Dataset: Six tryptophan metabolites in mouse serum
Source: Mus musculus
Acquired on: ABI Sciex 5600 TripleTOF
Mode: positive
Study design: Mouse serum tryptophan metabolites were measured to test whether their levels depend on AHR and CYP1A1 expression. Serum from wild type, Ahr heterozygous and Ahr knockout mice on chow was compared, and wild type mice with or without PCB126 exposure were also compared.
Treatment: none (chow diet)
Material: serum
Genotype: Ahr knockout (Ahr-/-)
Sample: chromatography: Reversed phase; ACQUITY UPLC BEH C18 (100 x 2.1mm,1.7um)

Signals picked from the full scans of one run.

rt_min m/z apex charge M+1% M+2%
0.26 276.8940 7.0e1 - - -
0.26 287.8872 6.9e1 - - -
0.26 327.0782 4.4e1 - - -
0.26 141.5187 3.9e1 - - -
0.26 260.8900 3.4e1 - - -
0.30 144.9577 4.4e1 - - -
0.30 150.9304 4.4e1 - - -
0.30 91.0542 3.6e1 - - -
0.35 122.9645 1.1e2 - - -
0.35 216.0988 6.8e1 - - -
0.35 82.9963 5.2e1 - - -
0.35 226.9529 3.3e1 - - -
0.35 99.9337 3.0e1 - - -
0.39 55.0117 5.1e1 - - -
0.39 218.9269 3.8e1 - - -
0.43 277.8581 1.0e2 - - -
0.43 445.1202 7.2e1 - - -
0.43 521.1346 7.0e1 - - -
0.43 253.1794 5.2e1 - - -
0.43 94.9653 2.6e1 - - -
0.48 353.8342 1.3e2 - - -
0.48 68.9929 1.2e2 - - -
0.48 286.9183 1.0e2 - - -
0.48 178.1233 8.9e1 - - -
0.48 141.0723 8.8e1 - - -
0.48 148.9319 7.4e1 - - -
0.48 237.9394 7.0e1 - - -
0.48 131.1183 7.0e1 - - -
0.48 310.1118 6.4e1 - - -
0.48 223.0952 6.3e1 - - -
0.48 69.0127 5.0e1 - - -
0.48 292.1024 4.7e1 - - -
0.48 87.9430 4.3e1 - - -
0.52 181.1225 1.1e2 - - -
0.52 115.9625 8.5e1 - - -
0.52 279.8604 7.7e1 - - -
0.52 123.0539 7.2e1 - - -
0.52 116.9704 7.0e1 - - -
0.52 174.9534 6.0e1 - - -
0.52 230.8893 4.5e1 - - -
0.52 332.8151 2.4e1 - - -
0.56 303.8804 7.2e1 - - -
0.56 184.0593 5.6e1 - - -
0.56 263.8974 5.1e1 - - -
0.56 237.1468 4.2e1 - - -
0.61 136.0740 2.8e1 - - -
0.61 103.9579 2.2e1 - - -
0.65 296.8621 7.0e1 - - -
0.65 393.2950 6.0e1 - - -
0.65 446.1186 4.7e1 - - -
0.65 171.0988 4.3e1 - - -
0.65 411.7562 4.1e1 - - -
0.65 164.0781 3.1e1 - - -
0.65 110.0608 3.1e1 - - -
0.65 165.0899 3.0e1 - - -
0.65 132.9038 2.4e1 - - -
0.65 345.8356 2.4e1 - - -
0.69 229.1412 4.1e1 - - -
0.74 257.2459 5.2e1 - - -
0.74 141.0690 3.5e1 - - -
0.74 135.9447 3.2e1 - - -
0.78 343.8418 7.2e1 - - -
0.78 276.8992 5.5e1 - - -
0.78 286.9231 4.3e1 - - -
0.82 217.1053 7.8e1 - - -
0.82 275.1609 7.7e1 - - -
0.82 371.3154 7.2e1 - - -
0.87 72.0803 1.3e2 - - -
1.08 175.1180 9.2e2 - - -
1.08 378.9252 8.4e2 - - -
1.12 493.0404 1.3e3 - - -
1.12 163.0583 1.3e3 - - -
1.17 308.0904 1.1e3 - - -
1.17 298.1011 8.3e2 - - -
1.17 138.0538 8.0e2 - - -
1.17 323.0109 7.2e2 - - -
1.17 310.1131 3.2e2 - - -
1.21 98.9832 7.4e2 - - -
1.21 749.1680 7.2e2 - - -
1.21 527.1571 5.9e2 - - -
1.25 330.0733 5.4e2 - - -
1.30 274.1021 6.2e2 - - -
1.30 560.0758 2.4e2 - - -
1.34 556.1337 8.4e2 - - -
1.34 148.0950 5.3e2 - - -
1.34 310.9740 5.2e2 - - -
1.34 53.0129 4.2e2 - - -
1.34 286.1382 4.0e2 - - -
1.38 451.0066 1.0e3 - - -
1.38 302.1210 6.7e2 - - -
1.38 145.0495 4.1e2 - - -
1.38 258.9783 3.1e2 - - -
1.38 190.9918 2.9e2 - - -
1.38 226.1039 2.0e2 - - -
1.43 356.9511 6.2e2 - - -
1.43 426.0107 6.2e2 - - -
1.43 364.0642 4.5e2 - - -
1.43 447.9876 2.3e2 - - -
1.47 407.2371 1.1e3 - - -
1.47 394.9880 3.7e2 - - -
1.47 115.9551 3.5e2 - - -
1.51 247.5132 5.7e2 - - -
1.51 333.9827 4.7e2 - - -
1.51 177.9906 4.4e2 - - -
1.56 291.9871 1.3e3 - - -
1.56 205.9855 1.1e3 - - -
1.56 391.2829 5.5e2 - - -
1.56 208.2769 5.5e2 - - -
1.56 113.9631 4.6e2 - - -
1.56 194.0216 4.0e2 - - -
1.56 231.9852 2.8e2 - - -
1.56 110.9744 2.1e2 - - -
1.56 59.0485 1.9e2 - - -
1.56 144.9585 1.8e2 - - -
1.56 147.0282 1.2e2 - - -
1.60 104.0521 1.2e3 - - -
1.60 234.9894 9.9e2 - - -
1.60 393.9830 9.9e2 - - -
1.60 56.0493 6.5e2 - - -
1.60 338.9838 5.7e2 - - -
1.60 188.9837 4.8e2 - - -
1.60 219.0188 4.0e2 - - -
1.60 102.0545 3.3e2 - - -
1.60 156.0752 3.3e2 - - -
1.60 349.9917 2.8e2 - - -
1.60 161.0944 1.2e2 - - -
1.64 302.1206 8.0e2 - - -
1.64 407.0412 7.1e2 - - -
1.64 139.0013 6.3e2 - - -
1.64 129.0177 4.4e2 - - -
1.64 166.0710 3.5e2 - - -
1.64 190.9621 3.4e2 - - -
1.64 382.0200 3.1e2 - - -
1.64 395.0796 2.9e2 - - -
1.64 334.9672 2.8e2 - - -
1.64 111.0079 2.7e2 - - -
1.64 370.9622 1.8e2 - - -
1.64 116.9618 1.6e2 - - -
1.64 381.0083 1.2e2 - - -
1.69 230.0958 6.4e2 - - -
1.69 360.1846 5.9e2 - - -
1.69 136.0137 4.9e2 - - -
1.69 410.0121 3.3e2 - - -
1.69 231.0977 3.1e2 - - -
1.69 464.3829 2.6e2 - - -
1.73 287.9795 4.3e2 - - -
1.73 291.9516 4.2e2 - - -
1.73 110.0343 4.1e2 - - -
1.73 201.9567 2.4e2 - - -
1.77 152.0317 5.6e2 - - -
1.77 113.1067 1.6e2 - - -
1.81 301.1506 1.0e3 - - -
1.81 702.0470 8.9e2 - - -
1.81 409.0845 8.6e2 - - -
1.81 361.0029 5.9e2 - - -
1.81 657.1230 5.3e2 - - -
1.81 84.0443 4.1e2 - - -
1.81 362.0091 3.3e2 - - -
1.86 113.0342 1.2e3 - - -
1.86 711.1270 9.7e2 - - -
1.86 312.1697 8.2e2 - - -
1.86 359.8339 6.3e2 - - -
1.86 343.1619 4.6e2 - - -
1.90 274.0971 4.8e2 - - -
1.90 162.0761 2.8e2 - - -
1.94 221.0923 1.0e3 - - -
1.99 129.0647 5.5e2 - - -
1.99 185.0911 3.0e2 - - -
1.99 204.0587 2.2e2 - - -
2.03 127.0358 7.8e2 - - -
2.03 164.9189 2.4e2 - - -
2.07 200.0001 2.8e2 - - -
2.12 191.0806 7.8e2 - - -
2.12 203.9715 2.9e2 - - -
2.12 164.9222 1.5e2 - - -
2.16 278.5691 3.3e2 - - -
2.16 427.0950 3.0e2 - - -
2.16 133.9260 3.0e2 - - -
2.16 257.1453 1.6e2 - - -
2.20 169.0478 4.8e2 - - -
2.20 334.5804 3.5e2 - - -
2.20 131.9294 2.8e2 - - -
2.20 163.0740 2.1e2 - - -
2.20 80.0502 1.7e2 - - -
2.20 85.0277 1.4e2 - - -
2.20 270.9669 1.2e2 - - -
2.25 221.0928 9.2e2 - - -
2.25 347.1559 6.0e2 - - -
2.25 299.1384 3.3e2 - - -
2.25 275.1609 1.4e2 - - -
2.25 371.3136 7.9e1 - - -
2.29 323.0026 1.5e2 - - -
2.33 75.0258 1.2e3 - - -
2.33 323.0693 7.5e2 - - -
2.33 298.1140 4.9e2 - - -
2.33 588.1089 2.5e2 - - -
2.33 189.9617 2.3e2 - - -
2.33 62.8654 5.9e1 - - -
2.33 114.0909 5.5e1 - - -
2.38 144.0646 1.7e2 - - -
